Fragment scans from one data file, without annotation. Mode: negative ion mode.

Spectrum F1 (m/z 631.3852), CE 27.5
55.0175 (2); 57.0332 (6); 59.0124 (2); 67.0176 (1); 68.9970 (1); 71.0126 (4); 72.9919 (2); 73.0282 (1); 75.0075 (27); 83.0125 (1); 85.0283 (23); 86.0315 (1); 87.0074 (1); 95.0126 (3); 99.0078 (1); 112.0154 (1); 113.0234 (11); 115.0023 (1); 116.0103 (1); 117.0182 (1); 129.0183 (1); 157.0136 (1); 175.0237 (1); 453.3379 (1); 587.3898 (3); 609.6525 (1); 631.3850 (100)

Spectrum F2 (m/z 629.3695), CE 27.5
55.0175 (1); 57.0333 (4); 59.0125 (5); 67.0176 (1); 71.0126 (8); 72.9918 (4); 73.0281 (1); 75.0075 (25); 83.0126 (1); 84.0204 (1); 85.0282 (25); 87.0074 (2); 89.0232 (1); 95.0125 (3); 97.0283 (1); 99.0077 (3); 101.0234 (1); 112.0152 (1); 113.0234 (13); 115.0029 (1); 116.0102 (1); 117.0184 (5); 129.0181 (1); 157.0129 (2); 175.0244 (1); 199.0977 (1); 201.2357 (1); 211.1339 (1); 258.1539 (1); 297.1424 (1); 303.6695 (1); 441.3383 (1); 451.3210 (1); 467.0285 (1); 611.3528 (1); 629.3696 (100)

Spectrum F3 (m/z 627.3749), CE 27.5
57.0331 (2); 59.0125 (7); 69.0331 (2); 71.0126 (4); 71.0489 (5); 73.0280 (2); 85.0282 (3); 95.0491 (2); 96.9588 (3); 97.0285 (5); 97.0648 (8); 99.0076 (18); 101.0231 (2); 123.0802 (3); 125.0962 (11); 163.1120 (13); 171.1019 (7); 181.1227 (30); 183.1382 (3); 197.1180 (2); 199.1337 (11); 207.1022 (27); 208.1054 (2); 209.1182 (2); 211.1333 (16); 221.1174 (3); 225.1129 (43); 226.1160 (3); 229.1441 (9); 243.1235 (34); 244.1263 (2); 291.1980 (3); 299.1487 (2); 317.1605 (18); 327.2178 (33); 627.3748 (100)

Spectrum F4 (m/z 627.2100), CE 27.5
73.0281 (1); 437.1260 (1); 438.1328 (2); 451.1401 (2); 452.1495 (6); 465.1656 (1); 466.1642 (1); 479.1735 (1); 480.1404 (1); 481.1505 (11); 482.1542 (2); 492.1753 (1); 493.1578 (1); 494.1588 (1); 495.1680 (20); 496.1706 (5); 507.1648 (1); 508.1717 (3); 509.1818 (2); 512.1350 (1); 521.1431 (1); 526.1500 (1); 535.1613 (4); 536.1693 (4); 540.1622 (4); 551.1943 (50); 552.1964 (13); 554.1789 (1); 555.1868 (2); 568.1608 (1); 572.1594 (3); 573.1575 (1); 586.1757 (3); 595.1817 (12); 596.1833 (3); 627.2086 (100)

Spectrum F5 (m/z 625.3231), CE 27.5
57.0333 (33); 59.0125 (10); 71.0127 (6); 89.0234 (2); 101.0231 (4); 109.0650 (6); 113.0234 (3); 123.0805 (31); 125.0960 (3); 135.0805 (7); 151.0031 (3); 151.1119 (9); 178.9983 (4); 195.1385 (81); 196.1426 (5); 209.1185 (7); 214.0267 (2); 227.0357 (2); 227.1280 (15); 239.0909 (5); 239.1287 (100); 240.1321 (8); 242.0218 (5); 243.0294 (2); 255.0293 (3); 270.0161 (4); 271.0250 (23); 284.0317 (7); 287.0199 (11); 299.0561 (8); 300.0282 (5); 301.0357 (3); 316.0222 (60); 317.0287 (12); 397.1349 (7); 415.1466 (3)

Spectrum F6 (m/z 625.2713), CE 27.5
59.0126 (24); 71.0126 (16); 72.9917 (2); 73.0284 (2); 75.0076 (2); 80.0256 (2); 83.0127 (2); 83.0488 (7); 85.0281 (5); 87.0076 (4); 89.0232 (14); 97.0284 (2); 99.0078 (2); 101.0232 (13); 113.0234 (8); 119.0341 (4); 125.0234 (5); 143.0339 (2); 161.0449 (3); 163.1118 (5); 165.1279 (3); 179.0550 (3); 209.1178 (100); 210.1214 (6); 227.1282 (19); 228.1316 (2); 235.0823 (4); 253.0932 (2); 271.0246 (2); 299.0554 (2); 306.0768 (2); 397.1348 (27); 398.1393 (2); 415.1463 (20); 416.1536 (2); 521.3262 (3)

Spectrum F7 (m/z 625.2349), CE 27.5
55.0176 (10); 57.0333 (9); 59.0125 (93); 71.0125 (100); 72.9917 (9); 73.0282 (21); 75.0074 (34); 83.0125 (16); 85.0282 (57); 87.0076 (18); 89.0232 (27); 95.0127 (12); 99.0076 (25); 101.0232 (56); 113.0233 (53); 134.0599 (12); 135.0440 (12); 143.0339 (7); 150.0314 (20); 151.0028 (14); 161.0450 (11); 165.0394 (22); 165.0547 (18); 165.1276 (23); 183.1383 (67); 195.0654 (14); 227.1280 (9); 249.0611 (11); 255.0296 (9); 267.0719 (19); 284.0324 (8); 339.1339 (16); 399.1571 (7); 477.1974 (75); 521.3323 (9); 545.1490 (21)

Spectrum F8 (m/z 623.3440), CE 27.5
57.0331 (5); 59.0125 (24); 69.9799 (5); 71.0126 (28); 73.0283 (6); 83.0125 (4); 83.0490 (4); 85.0282 (9); 87.0076 (9); 89.0232 (12); 95.0127 (3); 101.0232 (19); 109.0645 (3); 111.0803 (4); 113.0234 (11); 119.0338 (4); 125.0234 (3); 137.0958 (3); 145.0499 (6); 161.0450 (5); 235.0821 (18); 275.1650 (3); 315.2687 (4); 325.2539 (9); 341.2477 (6); 343.2634 (11); 351.2339 (3); 359.2593 (17); 369.2438 (20); 387.2542 (75); 388.2570 (9); 405.2646 (69); 406.2672 (7); 479.2986 (3); 547.2353 (3); 623.3427 (100)

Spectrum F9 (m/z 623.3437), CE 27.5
57.0331 (3); 59.0125 (27); 71.0126 (28); 73.0283 (7); 83.0126 (4); 85.0283 (9); 87.0076 (10); 89.0232 (12); 95.0127 (3); 101.0232 (16); 109.0648 (3); 113.0234 (10); 125.0233 (3); 137.0961 (4); 145.0497 (7); 161.0449 (5); 213.1491 (3); 231.1749 (3); 235.0822 (17); 239.1653 (4); 265.1807 (3); 275.1658 (3); 315.2693 (5); 325.2535 (8); 341.2484 (5); 343.2643 (9); 351.2327 (4); 359.2596 (15); 361.2739 (3); 369.2435 (21); 387.2541 (73); 388.2570 (9); 405.2645 (61); 406.2688 (8); 479.3015 (3); 623.3433 (100)

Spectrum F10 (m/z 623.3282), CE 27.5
57.0333 (10); 59.0125 (75); 71.0125 (50); 72.9920 (5); 73.0283 (9); 83.0126 (7); 85.0281 (27); 87.0074 (8); 89.0232 (16); 95.0130 (6); 97.0645 (18); 99.0073 (7); 101.0230 (16); 113.0232 (32); 127.0752 (7); 128.0344 (9); 143.0342 (5); 143.0455 (9); 161.0447 (10); 175.0389 (5); 225.1123 (10); 241.0488 (5); 257.0836 (7); 259.1916 (9); 272.0890 (5); 306.0776 (13); 389.1608 (6); 391.2343 (6); 403.2326 (7); 421.2443 (7); 457.1418 (5); 519.3173 (100); 519.3904 (7); 520.3200 (16); 537.3269 (24); 579.3396 (6)

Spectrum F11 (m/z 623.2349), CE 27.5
57.0332 (2); 59.0126 (12); 69.0334 (2); 71.0126 (6); 72.9918 (25); 73.0283 (2); 75.0076 (2); 83.0125 (1); 85.0283 (4); 87.0075 (1); 89.0233 (2); 99.0077 (2); 101.0234 (4); 113.0234 (7); 117.0335 (2); 119.0492 (100); 120.0525 (3); 121.0281 (2); 131.0340 (1); 139.1118 (3); 145.0286 (4); 162.0315 (1); 163.0392 (69); 164.0423 (2); 183.1019 (4); 249.0618 (1); 277.0717 (2); 307.0822 (1); 325.0923 (1); 439.1248 (20); 440.1296 (2); 457.1352 (30); 458.1387 (4); 579.3373 (1); 602.2983 (2); 623.2351 (16)

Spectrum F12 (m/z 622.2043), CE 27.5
59.0125 (77); 71.0126 (15); 80.0493 (8); 85.0282 (8); 89.0233 (9); 96.9589 (7); 101.0231 (10); 106.0649 (10); 134.0602 (38); 152.0707 (7); 180.0654 (7); 188.0711 (22); 223.1338 (14); 224.1367 (8); 225.1026 (8); 227.1183 (6); 253.0974 (17); 267.1142 (6); 277.0986 (12); 279.0775 (7); 279.1139 (7); 293.0930 (7); 294.1000 (5); 295.1086 (41); 307.1088 (26); 397.1366 (9); 398.1398 (7); 442.1771 (35); 443.1802 (7); 460.1879 (8); 486.1675 (9); 502.1982 (100); 503.1998 (15); 546.1882 (93); 547.1920 (15); 578.2164 (10)

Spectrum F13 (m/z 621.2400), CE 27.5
59.0125 (76); 71.0126 (21); 72.9918 (12); 75.0074 (7); 83.0125 (5); 85.0283 (12); 87.0076 (10); 89.0231 (10); 96.9588 (13); 99.0076 (11); 101.0234 (8); 112.9869 (18); 113.0234 (13); 115.0025 (8); 119.0492 (10); 142.9975 (18); 173.0083 (10); 174.0161 (47); 175.0239 (20); 183.1385 (5); 211.1335 (100); 223.1338 (10); 253.0924 (22); 255.0299 (5); 263.1293 (5); 267.0724 (16); 284.0318 (5); 327.1230 (10); 339.1232 (10); 353.1027 (6); 447.2235 (13); 503.2137 (9); 543.2071 (7); 591.2289 (7); 603.1650 (5); 621.2416 (7)

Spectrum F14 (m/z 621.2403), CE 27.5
59.0125 (100); 71.0126 (58); 72.9918 (12); 73.0282 (11); 75.0075 (16); 83.0126 (9); 85.0283 (23); 87.0077 (9); 89.0232 (41); 95.0127 (6); 96.9589 (13); 99.0077 (7); 101.0232 (36); 112.9869 (8); 113.0233 (32); 115.0026 (7); 119.0340 (17); 125.0235 (7); 135.0289 (46); 142.9979 (13); 143.0340 (6); 151.0394 (6); 161.0446 (10); 174.0163 (34); 175.0243 (11); 179.0558 (8); 211.1335 (69); 253.0926 (14); 263.1294 (5); 357.1350 (7); 399.2388 (5); 417.2490 (6); 447.2233 (9); 561.2916 (28); 579.3026 (37); 580.3071 (5)

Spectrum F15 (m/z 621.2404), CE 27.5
59.0125 (66); 71.0126 (40); 72.9918 (13); 73.0284 (6); 75.0073 (8); 83.0126 (6); 85.0284 (13); 87.0076 (9); 89.0232 (27); 96.9590 (5); 99.0077 (9); 101.0233 (18); 112.9869 (16); 113.0234 (19); 115.0025 (12); 119.0343 (7); 135.0290 (13); 136.0157 (12); 142.9976 (18); 151.0393 (20); 161.0448 (6); 173.0078 (8); 174.0162 (52); 175.0242 (14); 183.1385 (6); 211.1335 (100); 212.1369 (6); 223.1330 (7); 253.0923 (22); 357.1345 (31); 369.1016 (6); 447.2237 (14); 503.2140 (6); 543.2075 (6); 561.2915 (15); 579.3027 (21)

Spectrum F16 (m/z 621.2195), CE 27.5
57.0332 (6); 59.0126 (83); 71.0126 (50); 72.9920 (12); 73.0282 (9); 75.0073 (6); 83.0127 (6); 85.0284 (12); 87.0076 (7); 89.0233 (23); 99.0076 (12); 101.0234 (21); 112.9871 (16); 113.0234 (19); 115.0027 (13); 119.0343 (8); 125.0236 (5); 136.0157 (38); 142.9980 (18); 151.0394 (50); 161.0449 (10); 173.0084 (7); 174.0164 (44); 175.0242 (16); 211.1336 (100); 212.1366 (6); 223.1336 (8); 253.0927 (19); 255.0298 (6); 357.1346 (81); 358.1392 (6); 447.2248 (12); 503.2133 (7); 504.2098 (8); 561.2927 (24); 579.3040 (19)

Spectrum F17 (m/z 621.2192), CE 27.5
59.0126 (9); 71.0125 (7); 75.0076 (3); 85.0284 (4); 89.0234 (2); 95.0128 (2); 99.0076 (1); 101.0233 (2); 109.0285 (3); 113.0231 (5); 123.0078 (4); 137.0234 (14); 151.0029 (31); 151.0394 (3); 152.0098 (2); 152.0472 (2); 165.0181 (2); 166.0263 (85); 167.0329 (5); 177.0183 (5); 181.0500 (100); 182.0536 (5); 184.0370 (2); 190.0633 (2); 211.1333 (4); 267.0720 (5); 353.1018 (2); 387.1085 (20); 388.1134 (2); 402.1327 (9); 417.1555 (94); 418.1596 (12); 561.2917 (3); 579.3057 (3); 591.1737 (2); 603.1686 (2)

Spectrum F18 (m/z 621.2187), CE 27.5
55.0176 (2); 57.0332 (5); 59.0125 (33); 71.0125 (21); 72.9919 (8); 73.0282 (5); 75.0074 (23); 85.0282 (28); 87.0076 (9); 89.0233 (8); 95.0126 (7); 99.0076 (12); 101.0230 (3); 103.0024 (4); 113.0233 (30); 115.0024 (4); 117.0179 (4); 121.0285 (99); 122.0319 (3); 129.0185 (2); 157.0129 (2); 161.0964 (3); 175.0240 (5); 187.1120 (3); 193.0346 (4); 223.1328 (2); 231.0507 (4); 249.0616 (15); 353.0875 (4); 371.0983 (100); 372.1022 (9); 559.2166 (2); 561.1968 (2); 577.3100 (2); 603.2053 (4); 621.2191 (88)

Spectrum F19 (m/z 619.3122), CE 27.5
59.0125 (16); 61.9870 (2); 65.0382 (3); 71.0125 (14); 72.9920 (2); 73.0282 (3); 78.9578 (3); 83.0126 (2); 85.0280 (5); 87.0076 (4); 89.0231 (7); 91.0542 (2); 97.0647 (3); 101.0232 (11); 103.0541 (3); 105.0695 (2); 113.0232 (4); 115.0539 (2); 125.0959 (12); 152.9951 (2); 161.0446 (2); 171.1016 (3); 187.0972 (2); 187.1485 (9); 213.1278 (9); 227.1441 (4); 231.1386 (31); 232.1422 (2); 235.0819 (2); 365.2112 (3); 383.2224 (23); 384.2278 (2); 401.2332 (12); 402.2348 (2); 459.2776 (2); 619.3120 (100)

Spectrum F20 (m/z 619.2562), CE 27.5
331.9231 (1); 401.1396 (1); 415.1555 (3); 416.1639 (10); 417.1690 (2); 429.1713 (2); 430.1806 (3); 431.1877 (2); 458.1701 (1); 459.1825 (100); 460.1861 (16); 472.1842 (1); 473.1981 (14); 474.2062 (5); 485.1624 (1); 500.1839 (1); 501.1946 (2); 503.1702 (3); 517.1898 (1); 518.1178 (2); 518.1957 (44); 519.1978 (6); 532.2110 (8); 533.2192 (91); 534.2231 (15); 571.3962 (1); 587.2272 (6); 619.2560 (54)

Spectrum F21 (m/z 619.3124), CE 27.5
57.0331 (2); 59.0126 (14); 65.0383 (2); 71.0126 (12); 72.9918 (1); 73.0281 (3); 78.9576 (1); 83.0125 (2); 85.0282 (4); 87.0074 (3); 89.0232 (5); 91.0540 (2); 97.0647 (3); 101.0234 (8); 103.0540 (2); 113.0234 (5); 115.0540 (2); 117.0698 (2); 123.0801 (2); 125.0961 (14); 133.1015 (2); 145.0496 (2); 161.0440 (2); 187.0968 (3); 187.1485 (7); 213.1279 (12); 227.1430 (2); 231.1387 (23); 232.1419 (2); 235.0827 (4); 365.2118 (2); 383.2230 (21); 384.2262 (2); 401.2330 (11); 405.1750 (4); 619.3121 (100)

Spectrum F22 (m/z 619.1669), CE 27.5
57.0334 (3); 59.0125 (15); 71.0126 (16); 72.9919 (4); 75.0075 (12); 85.0282 (18); 87.0075 (6); 89.0232 (6); 95.0126 (4); 99.0076 (9); 101.0232 (2); 103.0023 (2); 113.0233 (24); 117.0181 (2); 117.0337 (5); 132.0204 (4); 133.0287 (6); 134.0363 (66); 135.0429 (3); 149.0597 (6); 160.0158 (17); 161.0236 (5); 175.0241 (2); 175.0389 (16); 178.0264 (2); 179.0337 (3); 193.0499 (39); 194.0533 (2); 249.0610 (12); 267.0716 (43); 268.0762 (2); 381.1210 (4); 425.1082 (8); 443.1194 (100); 444.1223 (11); 619.1671 (23)

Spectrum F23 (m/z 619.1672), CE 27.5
57.0331 (7); 59.0125 (74); 71.0126 (49); 72.9918 (14); 73.0282 (9); 75.0075 (22); 85.0283 (36); 87.0076 (10); 89.0232 (18); 95.0128 (7); 96.9589 (39); 99.0076 (15); 101.0234 (15); 113.0233 (44); 117.0335 (11); 119.0492 (25); 121.0282 (6); 145.0286 (40); 149.0236 (36); 163.0392 (27); 164.0473 (29); 175.0241 (6); 190.0272 (6); 205.0493 (6); 223.0608 (21); 249.0618 (19); 267.0437 (5); 267.0722 (71); 268.0758 (5); 395.0984 (8); 413.1093 (39); 473.1302 (100); 474.1335 (9); 517.2635 (11); 535.2781 (6); 619.1642 (19)

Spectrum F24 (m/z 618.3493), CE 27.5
57.0331 (3); 59.0125 (54); 71.0125 (32); 71.0488 (3); 72.9918 (2); 73.0283 (5); 75.0074 (4); 83.0125 (3); 85.0282 (8); 87.0074 (3); 89.0232 (10); 95.0126 (2); 96.9590 (5); 99.0076 (3); 101.0231 (12); 113.0234 (11); 119.0338 (4); 131.0702 (4); 135.0289 (2); 160.0397 (2); 161.0446 (3); 165.1275 (4); 183.1387 (9); 185.1175 (22); 208.1338 (3); 226.1805 (2); 227.0340 (2); 227.1288 (3); 228.1595 (5); 249.0628 (2); 255.0298 (5); 284.0320 (5); 342.2261 (2); 347.1706 (6); 600.3419 (5); 618.3494 (100)

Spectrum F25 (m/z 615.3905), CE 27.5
55.0175 (2); 57.0333 (5); 59.0125 (3); 68.9969 (1); 71.0126 (4); 72.9917 (2); 75.0075 (33); 78.0393 (1); 83.0126 (1); 85.0283 (27); 87.0076 (2); 91.9524 (1); 95.0128 (2); 97.0277 (1); 99.0077 (2); 101.0232 (2); 112.0157 (1); 113.0234 (14); 115.0026 (1); 117.0178 (1); 129.0178 (1); 157.0138 (1); 171.1017 (2); 175.0241 (1); 209.0051 (1); 260.2277 (1); 288.8197 (1); 351.1524 (1); 494.3316 (1); 615.3904 (100)

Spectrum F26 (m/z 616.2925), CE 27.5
70.1015 (1); 78.9578 (2); 79.9560 (2); 96.9589 (100)

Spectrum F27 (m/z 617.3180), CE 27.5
59.0125 (7); 70.8772 (2); 71.0126 (6); 73.0283 (2); 83.0126 (1); 85.0283 (2); 87.0074 (1); 88.9868 (2); 89.0232 (4); 101.0231 (5); 113.0235 (3); 125.0960 (2); 127.1121 (2); 161.0448 (2); 165.1277 (9); 171.1019 (100); 172.1053 (5); 183.1384 (88); 184.1416 (5); 209.1172 (5); 211.1333 (1); 227.1285 (8); 235.0823 (4); 253.0927 (7); 407.1924 (2); 445.2076 (3); 463.2188 (6); 617.3171 (55)

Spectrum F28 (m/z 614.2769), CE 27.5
78.9578 (2); 79.9560 (3); 96.9589 (100)

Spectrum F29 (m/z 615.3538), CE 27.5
57.0333 (2); 59.0124 (3); 61.9869 (2); 71.0127 (5); 72.9917 (2); 75.0075 (31); 85.0282 (12); 87.0076 (1); 95.0127 (2); 99.0073 (2); 113.0235 (6); 115.0016 (1); 117.0178 (1); 157.8777 (1); 171.1007 (2); 177.0244 (1); 239.8095 (1); 368.0240 (1); 437.3039 (4); 439.3214 (15); 465.5354 (1); 471.3117 (5); 493.3332 (3); 497.3264 (1); 539.3411 (2); 559.8944 (1); 597.3471 (1); 615.3539 (100)

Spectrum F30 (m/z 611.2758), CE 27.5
59.0126 (3); 71.0125 (2); 76.0523 (1); 78.9578 (35); 79.9562 (4); 96.9589 (100); 96.9684 (52); 98.0236 (8); 98.9054 (3); 118.9649 (3); 120.0734 (2); 177.7998 (1); 225.1100 (1); 229.7589 (2); 253.0928 (2); 277.2169 (13); 278.2201 (2); 291.0403 (3); 330.6848 (1); 333.0496 (3); 351.0608 (6); 365.3673 (1); 560.5453 (2)

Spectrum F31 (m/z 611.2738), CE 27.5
59.0124 (6); 71.0125 (6); 78.9578 (50); 79.9562 (3); 89.0233 (2); 96.9590 (100); 96.9685 (77); 98.0236 (4); 98.9059 (4); 105.9070 (2); 118.9651 (5); 147.8165 (2); 149.0604 (2); 171.0441 (2); 189.0078 (5); 193.0499 (2); 253.0920 (5); 253.1225 (4); 277.2173 (31); 278.2198 (3); 291.0401 (6); 297.1131 (26); 313.1101 (3); 333.0523 (3); 335.0311 (3); 351.0614 (16); 407.1736 (3); 551.2501 (4); 589.1536 (2)

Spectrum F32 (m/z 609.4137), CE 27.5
59.0125 (4); 71.0127 (1); 75.9659 (1); 95.0489 (4); 109.0645 (1); 121.1012 (26); 125.0959 (2); 127.0753 (1); 127.1118 (1); 171.1019 (66); 171.8477 (1); 172.1052 (2); 177.1639 (1); 183.1382 (7); 185.1177 (3); 197.1175 (2); 199.1339 (1); 207.0999 (3); 209.1183 (1); 211.1340 (2); 223.1319 (2); 227.1287 (2); 231.2119 (4); 275.2015 (88); 276.2045 (7); 278.1137 (11); 286.1765 (1); 293.2122 (100); 294.2150 (9); 297.1844 (3); 315.1941 (56); 316.1974 (4); 329.1738 (2); 359.1844 (10); 405.0785 (1); 609.4131 (65)

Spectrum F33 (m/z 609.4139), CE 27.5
59.0126 (1); 69.9161 (2); 95.0490 (34); 96.0525 (1); 189.0526 (1); 195.1384 (10); 205.1226 (1); 223.1331 (8); 228.1364 (1); 246.1230 (11); 256.1317 (1); 275.2024 (4); 278.1136 (73); 279.1176 (4); 293.2123 (100); 294.2158 (9); 315.1940 (27); 316.1976 (2); 572.3171 (3); 609.4162 (9)

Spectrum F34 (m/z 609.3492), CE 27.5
57.0334 (12); 59.0125 (90); 71.0125 (39); 71.0523 (4); 73.0283 (10); 83.0126 (9); 83.0492 (5); 85.0281 (17); 87.0074 (4); 89.0234 (13); 94.1211 (3); 95.0123 (5); 99.0078 (5); 101.0232 (20); 113.0234 (23); 115.8578 (3); 125.0231 (4); 135.0289 (5); 135.0554 (4); 149.8854 (3); 161.0449 (11); 161.9223 (4); 183.1389 (5); 211.1342 (17); 220.2647 (3); 336.8603 (4); 361.2954 (14); 397.1341 (7); 415.1465 (5); 491.2809 (4); 505.3384 (100); 506.3418 (12); 523.3474 (32); 524.3539 (4); 537.2886 (4); 565.3596 (7)

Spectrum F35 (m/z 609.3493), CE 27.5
59.0125 (100); 69.0334 (5); 71.0125 (43); 72.9917 (6); 73.0281 (11); 75.0075 (9); 83.0126 (5); 85.0283 (16); 87.0076 (6); 88.9867 (4); 89.0231 (27); 95.0124 (7); 96.9588 (7); 99.0074 (9); 101.0232 (24); 113.0232 (29); 119.0336 (4); 125.0231 (4); 134.0363 (5); 143.0341 (6); 161.0450 (7); 183.1387 (7); 211.1334 (90); 212.1365 (4); 241.0860 (9); 249.0613 (5); 267.0717 (7); 361.2941 (7); 397.1347 (37); 398.1386 (4); 415.1438 (18); 443.1185 (9); 444.1242 (16); 505.3373 (40); 506.3410 (7); 523.3464 (10)

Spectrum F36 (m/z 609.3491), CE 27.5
55.0174 (3); 57.0333 (6); 59.0125 (100); 69.9356 (10); 71.0126 (22); 73.0282 (4); 83.0127 (5); 85.0282 (13); 89.0232 (6); 95.0126 (4); 99.0076 (5); 101.0233 (9); 109.9634 (2); 113.0233 (20); 125.0230 (3); 143.0333 (2); 161.0455 (2); 184.0615 (3); 211.1329 (6); 229.1797 (3); 267.0725 (4); 361.2957 (4); 387.1462 (4); 434.1301 (4); 443.1159 (5); 505.3386 (62); 506.3410 (9); 523.3495 (22); 524.3492 (4); 565.3543 (3)

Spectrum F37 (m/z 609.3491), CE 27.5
57.0332 (9); 59.0125 (100); 71.0126 (40); 72.9918 (4); 73.0283 (12); 75.0075 (6); 79.9563 (6); 80.9640 (8); 83.0126 (9); 85.0282 (20); 87.0076 (8); 89.0232 (11); 95.0127 (6); 96.9588 (5); 99.0075 (5); 101.0232 (26); 111.0080 (4); 113.0234 (22); 116.9274 (5); 119.0334 (4); 125.0234 (5); 134.0360 (5); 161.0449 (7); 211.1339 (8); 267.0729 (4); 287.2219 (9); 361.2956 (9); 431.2652 (11); 433.1722 (8); 449.2751 (11); 491.2899 (14); 505.3376 (80); 506.3400 (10); 507.2837 (6); 523.3484 (26); 524.3575 (4)

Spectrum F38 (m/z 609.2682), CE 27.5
57.0333 (1); 59.0125 (10); 61.9871 (16); 71.0126 (4); 78.9578 (51); 85.0281 (2); 89.0231 (2); 96.9686 (10); 101.0232 (2); 113.0233 (2); 117.0337 (12); 119.0492 (47); 145.0286 (92); 146.0321 (3); 152.9949 (60); 163.0392 (33); 164.0426 (2); 171.0055 (2); 171.1021 (2); 195.1387 (7); 211.1332 (4); 221.1906 (9); 223.0010 (6); 223.1338 (6); 241.0114 (17); 265.1817 (6); 275.1998 (3); 283.1919 (12); 293.2121 (32); 294.2151 (3); 301.2016 (16); 302.2061 (2); 315.0494 (8); 447.2389 (100); 448.2429 (14); 609.2674 (71)

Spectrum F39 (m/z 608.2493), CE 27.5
58.0285 (5); 59.0125 (2); 70.0282 (1); 71.0126 (2); 74.0235 (11); 86.0236 (4); 87.0552 (3); 99.0552 (10); 102.0548 (2); 127.0502 (3); 128.0344 (28); 135.0554 (3); 141.0662 (2); 143.0453 (39); 146.0448 (4); 153.0659 (3); 160.0065 (12); 166.0972 (2); 167.0457 (2); 177.0336 (3); 179.0453 (8); 198.0882 (2); 210.0879 (7); 211.1327 (3); 254.0780 (12); 255.0296 (6); 271.0236 (4); 272.0891 (21); 273.0919 (2); 284.0319 (2); 288.0659 (8); 300.0277 (12); 301.0362 (2); 306.0767 (100); 307.0789 (6); 608.2520 (3)

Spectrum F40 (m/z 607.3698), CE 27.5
59.0125 (100); 71.0124 (17); 73.0282 (5); 75.0075 (5); 83.0124 (3); 85.0283 (10); 89.0235 (3); 99.0074 (4); 101.0233 (9); 113.0235 (8); 125.0233 (3); 161.0447 (6); 189.0641 (3); 201.2304 (2); 246.9620 (3); 375.2392 (3); 487.3277 (25); 488.3311 (4); 503.3166 (6); 505.3393 (12); 547.3498 (4); 563.3434 (14); 564.1377 (3)

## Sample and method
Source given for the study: Sesbania cannabina
Instrument: Q Exactive
Data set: Reference metabolome of Sesbania cannabina, several tissues, redundant spectra removed
